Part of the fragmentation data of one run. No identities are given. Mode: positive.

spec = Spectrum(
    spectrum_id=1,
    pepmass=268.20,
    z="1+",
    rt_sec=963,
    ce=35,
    ions={250.10: 100}
)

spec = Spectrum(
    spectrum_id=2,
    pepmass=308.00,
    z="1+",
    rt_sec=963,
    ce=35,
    ions={174.80: 4, 201.87: 14, 207.97: 4, 209.08: 4, 243.93: 53, 244.99: 9, 265.87: 37, 279.90: 78, 290.04: 10, 307.94: 100}
)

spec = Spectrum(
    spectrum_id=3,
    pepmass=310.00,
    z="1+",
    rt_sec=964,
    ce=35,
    ions={113.84: 6, 203.83: 8, 243.94: 16, 245.96: 33, 247.00: 5, 267.80: 42, 281.87: 100, 291.98: 9, 309.91: 100}
)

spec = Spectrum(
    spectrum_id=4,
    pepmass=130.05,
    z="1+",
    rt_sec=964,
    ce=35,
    ions={83.79: 30, 129.83: 100}
)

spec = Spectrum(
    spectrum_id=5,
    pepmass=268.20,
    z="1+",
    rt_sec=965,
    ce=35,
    ions={250.07: 100}
)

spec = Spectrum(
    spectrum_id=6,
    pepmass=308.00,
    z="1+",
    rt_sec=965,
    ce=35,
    ions={174.86: 4, 201.81: 15, 208.01: 4, 209.08: 4, 243.89: 53, 244.92: 9, 265.89: 40, 279.92: 85, 289.93: 8, 307.92: 100}
)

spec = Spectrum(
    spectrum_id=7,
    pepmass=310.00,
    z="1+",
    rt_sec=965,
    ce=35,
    ions={203.93: 8, 208.04: 4, 243.95: 17, 245.17: 4, 245.95: 32, 247.08: 6, 267.79: 39, 281.85: 100, 292.12: 6, 309.89: 100}
)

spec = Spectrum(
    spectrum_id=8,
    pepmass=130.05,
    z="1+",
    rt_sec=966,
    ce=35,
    ions={83.83: 32, 129.85: 100}
)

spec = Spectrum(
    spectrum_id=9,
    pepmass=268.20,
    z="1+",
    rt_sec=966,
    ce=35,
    ions={250.03: 100}
)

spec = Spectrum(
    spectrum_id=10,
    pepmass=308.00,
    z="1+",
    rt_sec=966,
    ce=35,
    ions={178.99: 4, 201.83: 12, 207.95: 4, 209.02: 5, 243.96: 52, 244.90: 7, 265.83: 41, 279.93: 88, 289.99: 8, 307.92: 100}
)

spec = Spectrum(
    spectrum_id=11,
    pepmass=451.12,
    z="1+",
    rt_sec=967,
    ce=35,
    ions={288.99: 100}
)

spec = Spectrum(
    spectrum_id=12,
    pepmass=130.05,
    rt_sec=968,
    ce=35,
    ions={83.83: 31, 129.81: 100}
)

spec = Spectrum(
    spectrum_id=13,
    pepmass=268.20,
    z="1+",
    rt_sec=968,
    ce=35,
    ions={250.12: 100}
)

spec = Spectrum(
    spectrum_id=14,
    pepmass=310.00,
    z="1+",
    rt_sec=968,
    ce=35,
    ions={113.95: 5, 201.94: 4, 203.93: 9, 243.93: 19, 245.85: 38, 246.98: 6, 267.86: 38, 281.88: 100, 291.98: 9, 309.92: 98}
)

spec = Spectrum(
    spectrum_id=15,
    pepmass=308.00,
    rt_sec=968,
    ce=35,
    ions={178.82: 4, 201.92: 12, 208.02: 4, 208.95: 4, 243.95: 56, 244.96: 8, 265.94: 39, 279.88: 83, 290.08: 10, 307.88: 100}
)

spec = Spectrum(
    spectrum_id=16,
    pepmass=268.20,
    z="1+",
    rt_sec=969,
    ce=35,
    ions={250.07: 100}
)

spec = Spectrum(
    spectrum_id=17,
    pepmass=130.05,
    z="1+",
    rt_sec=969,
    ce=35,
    ions={83.79: 34, 129.82: 100}
)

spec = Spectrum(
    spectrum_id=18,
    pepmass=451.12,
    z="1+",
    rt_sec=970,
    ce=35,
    ions={289.01: 100}
)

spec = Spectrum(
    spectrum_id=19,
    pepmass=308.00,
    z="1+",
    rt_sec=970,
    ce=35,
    ions={178.95: 8, 201.89: 16, 208.02: 5, 243.89: 58, 244.88: 10, 265.84: 43, 279.92: 95, 290.10: 9, 307.92: 100}
)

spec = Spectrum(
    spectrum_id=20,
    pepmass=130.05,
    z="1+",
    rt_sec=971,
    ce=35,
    ions={83.80: 32, 129.83: 100}
)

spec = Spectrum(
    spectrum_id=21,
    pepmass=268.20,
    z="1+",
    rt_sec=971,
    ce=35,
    ions={250.08: 100}
)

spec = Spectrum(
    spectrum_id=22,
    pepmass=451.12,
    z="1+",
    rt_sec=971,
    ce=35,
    ions={288.99: 100}
)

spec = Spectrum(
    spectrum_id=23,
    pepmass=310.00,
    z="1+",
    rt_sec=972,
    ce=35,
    ions={113.92: 5, 201.91: 5, 203.82: 9, 243.97: 15, 245.94: 36, 267.79: 46, 281.89: 100, 291.94: 9, 309.95: 99}
)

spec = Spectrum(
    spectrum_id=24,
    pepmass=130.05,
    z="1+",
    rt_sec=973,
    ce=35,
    ions={83.78: 32, 129.84: 100}
)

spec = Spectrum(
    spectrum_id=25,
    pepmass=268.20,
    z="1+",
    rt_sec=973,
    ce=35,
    ions={250.10: 100}
)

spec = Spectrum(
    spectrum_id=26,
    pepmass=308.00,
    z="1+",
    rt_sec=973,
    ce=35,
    ions={178.85: 5, 201.84: 13, 208.98: 4, 243.93: 48, 245.03: 7, 265.85: 40, 279.85: 81, 290.03: 8, 307.90: 100}
)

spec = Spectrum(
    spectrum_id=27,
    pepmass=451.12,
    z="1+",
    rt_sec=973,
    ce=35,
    ions={289.00: 100, 432.91: 5}
)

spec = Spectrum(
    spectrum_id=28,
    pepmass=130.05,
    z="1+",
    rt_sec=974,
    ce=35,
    ions={83.81: 31, 129.88: 100}
)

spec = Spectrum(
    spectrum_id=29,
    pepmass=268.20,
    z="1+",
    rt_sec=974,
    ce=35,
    ions={250.14: 100}
)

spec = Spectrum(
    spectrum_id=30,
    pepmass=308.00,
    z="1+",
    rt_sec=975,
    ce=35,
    ions={201.88: 12, 208.03: 5, 209.05: 5, 243.89: 54, 245.03: 10, 265.83: 40, 279.89: 100, 290.10: 9, 307.87: 100}
)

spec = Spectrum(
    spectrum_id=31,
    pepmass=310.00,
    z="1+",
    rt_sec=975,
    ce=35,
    ions={113.91: 5, 201.84: 4, 203.85: 10, 243.92: 12, 245.99: 34, 246.93: 6, 267.87: 42, 281.95: 95, 291.99: 6, 309.89: 100}
)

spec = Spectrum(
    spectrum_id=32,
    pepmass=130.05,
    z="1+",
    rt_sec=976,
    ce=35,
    ions={83.76: 32, 129.86: 100}
)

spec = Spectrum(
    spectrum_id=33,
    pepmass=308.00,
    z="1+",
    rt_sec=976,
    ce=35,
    ions={179.38: 5, 201.96: 10, 208.06: 5, 209.05: 5, 243.99: 46, 244.96: 7, 265.92: 43, 280.00: 85, 289.96: 9, 307.96: 100}
)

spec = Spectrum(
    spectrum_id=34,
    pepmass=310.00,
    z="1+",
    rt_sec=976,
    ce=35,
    ions={113.86: 5, 201.88: 5, 203.77: 8, 243.95: 18, 245.14: 5, 245.90: 31, 246.93: 4, 267.85: 38, 281.90: 100, 292.03: 10, 309.93: 96}
)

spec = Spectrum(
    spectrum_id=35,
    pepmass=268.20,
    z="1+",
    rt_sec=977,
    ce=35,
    ions={250.05: 100}
)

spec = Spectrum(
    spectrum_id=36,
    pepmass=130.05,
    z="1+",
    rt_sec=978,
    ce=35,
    ions={83.83: 30, 129.84: 100}
)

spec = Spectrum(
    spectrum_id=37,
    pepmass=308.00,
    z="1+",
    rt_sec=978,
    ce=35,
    ions={201.97: 14, 208.98: 4, 243.92: 49, 244.96: 8, 265.88: 37, 279.93: 85, 290.12: 9, 307.91: 100}
)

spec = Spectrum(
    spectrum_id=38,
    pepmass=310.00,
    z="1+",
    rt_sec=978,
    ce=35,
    ions={113.89: 5, 201.91: 4, 203.78: 10, 243.87: 16, 245.86: 32, 246.84: 4, 267.84: 43, 281.90: 88, 292.04: 9, 310.00: 100}
)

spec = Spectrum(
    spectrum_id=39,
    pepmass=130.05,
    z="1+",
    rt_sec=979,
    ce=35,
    ions={83.82: 32, 129.88: 100}
)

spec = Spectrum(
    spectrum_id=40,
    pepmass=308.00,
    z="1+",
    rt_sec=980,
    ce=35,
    ions={178.96: 5, 201.85: 13, 207.98: 4, 208.97: 5, 243.88: 50, 244.96: 9, 265.86: 43, 279.87: 92, 290.01: 9, 290.97: 6, 307.91: 100}
)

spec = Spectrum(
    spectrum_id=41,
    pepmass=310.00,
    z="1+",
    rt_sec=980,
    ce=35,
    ions={201.82: 4, 204.01: 9, 243.94: 15, 245.97: 30, 267.83: 34, 281.94: 100, 292.00: 10, 309.89: 94}
)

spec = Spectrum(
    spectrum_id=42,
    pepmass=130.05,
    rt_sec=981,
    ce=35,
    ions={83.84: 32, 129.83: 100}
)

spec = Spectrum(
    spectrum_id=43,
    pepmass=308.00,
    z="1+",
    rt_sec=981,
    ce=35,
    ions={178.93: 7, 201.95: 14, 208.02: 5, 243.93: 44, 244.88: 6, 265.83: 32, 279.89: 86, 290.12: 9, 307.88: 100}
)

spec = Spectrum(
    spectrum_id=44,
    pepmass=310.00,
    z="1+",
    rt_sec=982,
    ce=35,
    ions={113.88: 5, 201.85: 6, 203.88: 8, 243.99: 14, 245.96: 38, 247.01: 7, 267.83: 40, 281.91: 92, 292.04: 8, 309.91: 100}
)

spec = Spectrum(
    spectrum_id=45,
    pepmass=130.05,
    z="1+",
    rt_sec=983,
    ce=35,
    ions={83.85: 32, 129.85: 100}
)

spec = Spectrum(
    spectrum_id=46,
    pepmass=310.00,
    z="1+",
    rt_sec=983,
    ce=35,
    ions={203.92: 9, 244.01: 16, 245.35: 6, 246.00: 25, 247.09: 6, 267.93: 36, 281.98: 100, 292.01: 10, 309.90: 86}
)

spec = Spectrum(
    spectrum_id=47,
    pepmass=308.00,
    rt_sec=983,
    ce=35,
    ions={178.91: 7, 201.84: 14, 207.86: 4, 243.91: 49, 245.02: 8, 265.88: 43, 279.91: 88, 290.00: 10, 307.91: 100}
)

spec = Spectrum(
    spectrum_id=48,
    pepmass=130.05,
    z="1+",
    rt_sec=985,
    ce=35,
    ions={83.80: 31, 129.83: 100}
)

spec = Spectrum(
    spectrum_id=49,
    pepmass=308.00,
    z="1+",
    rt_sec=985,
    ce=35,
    ions={178.83: 8, 201.85: 14, 207.93: 4, 209.00: 5, 243.91: 44, 245.06: 7, 265.78: 39, 279.84: 91, 290.03: 9, 307.89: 100}
)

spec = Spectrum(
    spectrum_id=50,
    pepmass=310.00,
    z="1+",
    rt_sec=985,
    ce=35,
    ions={113.92: 5, 201.85: 5, 203.88: 8, 243.99: 20, 245.88: 36, 247.03: 5, 267.88: 45, 281.89: 94, 292.01: 10, 309.96: 100}
)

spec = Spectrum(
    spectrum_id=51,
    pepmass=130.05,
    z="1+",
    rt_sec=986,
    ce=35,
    ions={83.79: 31, 129.87: 100}
)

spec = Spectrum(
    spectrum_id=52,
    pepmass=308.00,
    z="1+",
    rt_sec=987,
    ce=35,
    ions={201.84: 14, 243.90: 53, 244.93: 10, 265.83: 40, 279.87: 87, 290.05: 9, 307.93: 100}
)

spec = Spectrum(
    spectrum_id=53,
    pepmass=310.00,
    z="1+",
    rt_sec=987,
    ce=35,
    ions={114.00: 6, 203.99: 9, 243.98: 17, 245.24: 6, 245.90: 32, 246.95: 5, 267.91: 39, 281.88: 100, 292.08: 10, 309.93: 98}
)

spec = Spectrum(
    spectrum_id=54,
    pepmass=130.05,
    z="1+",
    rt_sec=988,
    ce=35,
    ions={83.79: 32, 129.82: 100}
)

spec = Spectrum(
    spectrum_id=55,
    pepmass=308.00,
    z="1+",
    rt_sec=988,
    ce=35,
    ions={178.91: 5, 201.92: 17, 207.98: 4, 209.04: 5, 243.92: 57, 244.88: 9, 265.94: 47, 279.92: 95, 289.98: 8, 307.91: 100}
)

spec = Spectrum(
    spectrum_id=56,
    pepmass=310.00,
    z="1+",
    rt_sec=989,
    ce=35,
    ions={113.91: 4, 203.81: 10, 243.86: 18, 246.01: 33, 267.86: 46, 281.95: 97, 292.09: 9, 309.94: 100}
)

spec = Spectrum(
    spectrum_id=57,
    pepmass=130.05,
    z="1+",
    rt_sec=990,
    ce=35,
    ions={83.83: 32, 129.86: 100}
)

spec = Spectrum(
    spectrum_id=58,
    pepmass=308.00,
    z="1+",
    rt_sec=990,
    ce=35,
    ions={178.86: 4, 201.92: 15, 207.84: 4, 243.91: 47, 244.95: 7, 265.79: 39, 279.87: 88, 290.02: 8, 307.94: 100}
)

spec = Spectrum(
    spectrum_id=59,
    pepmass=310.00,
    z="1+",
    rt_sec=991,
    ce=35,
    ions={113.86: 6, 201.86: 5, 203.84: 9, 243.92: 15, 245.97: 27, 246.98: 6, 267.84: 41, 281.89: 89, 291.89: 11, 309.89: 100}
)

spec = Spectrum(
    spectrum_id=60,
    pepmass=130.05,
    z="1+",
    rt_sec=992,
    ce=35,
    ions={83.85: 32, 129.80: 100}
)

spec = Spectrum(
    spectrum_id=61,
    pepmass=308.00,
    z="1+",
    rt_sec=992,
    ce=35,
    ions={174.86: 4, 178.98: 4, 201.84: 10, 207.97: 5, 209.01: 7, 243.92: 50, 245.01: 9, 265.92: 36, 279.94: 90, 289.94: 9, 307.91: 100}
)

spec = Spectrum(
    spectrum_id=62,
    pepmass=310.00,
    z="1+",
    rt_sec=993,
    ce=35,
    ions={113.96: 5, 201.88: 5, 203.80: 8, 243.96: 15, 245.86: 31, 247.01: 7, 267.85: 36, 281.92: 100, 292.00: 13, 309.97: 100}
)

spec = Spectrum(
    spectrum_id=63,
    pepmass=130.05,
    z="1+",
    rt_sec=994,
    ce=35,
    ions={83.75: 32, 129.85: 100}
)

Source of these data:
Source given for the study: Solanum lycopersicum
MS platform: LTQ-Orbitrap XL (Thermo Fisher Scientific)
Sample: tissue: fruit; isolate: KTP001; organism: Solanum lycopersicum; dev stage: stage 4 fruit
Project: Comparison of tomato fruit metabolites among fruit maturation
